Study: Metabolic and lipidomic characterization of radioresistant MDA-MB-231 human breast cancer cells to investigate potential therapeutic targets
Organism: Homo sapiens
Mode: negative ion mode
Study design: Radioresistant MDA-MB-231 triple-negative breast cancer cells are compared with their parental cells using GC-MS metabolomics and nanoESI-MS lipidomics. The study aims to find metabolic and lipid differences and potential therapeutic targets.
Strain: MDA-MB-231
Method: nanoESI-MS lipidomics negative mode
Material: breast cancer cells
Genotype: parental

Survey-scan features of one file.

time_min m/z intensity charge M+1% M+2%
0.97 1064.8 3.2e3 - - -
0.97 837.7 2.6e3 - - -
0.97 749.6 2.5e3 - - -
0.97 648.7 2.3e3 - - -
0.97 806.5 4.3e3 - - -
0.97 1068.1 3.5e3 - - -
0.97 716.5 2.9e3 - - -
0.97 791.4 2.5e3 - - -
0.97 642.0 2.4e3 - - -
0.98 588.2 5.2e3 - - -
0.98 861.7 4.6e3 - - -
0.98 864.6 4.3e3 - - -
0.98 621.2 2.4e3 - - -
0.98 721.6 2.5e3 - - -
0.98 508.7 5.1e3 - - -
0.98 558.0 4.8e3 - - -
0.98 540.2 3.5e3 - - -
0.98 615.1 3.4e3 - - -
0.98 838.5 2.8e3 - - -
0.98 1061.3 2.4e3 - - -
0.98 785.2 6.2e3 - - -
0.98 539.1 5.8e3 - - -
0.98 538.1 5.7e3 - - -
0.98 1087.5 2.5e3 - - -
0.98 789.6 5.0e3 1 68 -
0.98 886.7 4.8e3 - - -
0.98 592.1 4.7e3 - - -
0.98 556.6 4.3e3 - - -
0.98 812.4 2.8e3 - - -
0.98 540.5 2.8e3 - - -
0.98 1015.6 2.4e3 - - -
0.99 833.5 3.8e3 - - -
0.99 617.1 3.5e3 - - -
0.99 776.5 3.1e3 1 77 -
0.99 640.1 3.1e3 - - -
0.99 862.6 3.0e3 - - -
0.99 884.6 2.4e3 - - -
0.99 623.9 2.4e3 - - -
0.99 636.9 2.4e3 - - -
0.99 583.4 6.0e3 - - -
0.99 611.2 6.0e3 - - -
0.99 568.2 5.0e3 1 36 -
0.99 632.3 3.3e3 - - -
0.99 750.5 3.0e3 - - -
0.99 818.9 3.0e3 - - -
0.99 744.7 2.6e3 - - -
0.99 775.8 2.6e3 - - -
0.99 810.9 2.6e3 - - -
0.99 789.2 6.0e3 - - -
0.99 618.1 3.2e3 - - -
0.99 775.6 3.2e3 - - -
0.99 719.6 2.6e3 - - -
0.99 762.1 2.5e3 - - -
0.99 886.5 5.5e3 - - -
0.99 582.0 4.2e3 - - -
0.99 1062.4 2.5e3 - - -
1.00 511.1 5.5e3 - - -
1.00 597.2 3.5e3 - - -
1.00 510.1 3.3e3 - - -
1.00 569.2 2.9e3 - - -
1.00 596.2 5.5e3 - - -
1.00 567.2 4.9e3 - - -
1.00 758.2 4.8e3 - - -
1.00 861.7 4.4e3 - - -
1.00 784.2 4.3e3 - - -
1.00 834.5 4.2e3 - - -
1.00 590.2 4.0e3 - - -
1.00 836.1 4.0e3 - - -
1.00 1088.4 2.7e3 - - -
1.00 764.3 2.5e3 - - -
1.00 582.7 6.0e3 - - -
1.00 592.1 4.4e3 - - -
1.00 762.3 3.8e3 - - -
1.00 810.2 3.6e3 - - -
1.00 776.5 3.2e3 - - -
1.00 639.6 3.1e3 - - -
1.00 576.1 3.0e3 - - -
1.00 748.6 5.0e3 - - -
1.00 1041.3 3.1e3 - - -
1.00 549.1 2.9e3 - - -
1.00 746.6 2.8e3 - - -
1.00 1060.9 2.5e3 - - -
1.00 601.0 2.4e3 - - -
1.00 618.2 2.4e3 - - -
1.00 616.1 5.2e3 - - -
1.00 718.6 5.1e3 - - -
1.00 818.1 3.5e3 - - -
1.00 577.7 3.5e3 - - -
1.00 569.1 3.2e3 - - -
1.00 1041.7 3.0e3 - - -
1.00 581.4 2.7e3 - - -
1.01 582.4 5.7e3 - - -
1.01 510.2 3.8e3 - - -
1.01 1038.6 3.3e3 - - -
1.01 819.4 3.2e3 - - -
1.01 1064.6 3.0e3 - - -
1.01 832.7 2.7e3 - - -
1.01 1043.4 2.6e3 - - -
1.01 631.6 2.6e3 - - -
1.01 857.7 2.4e3 - - -
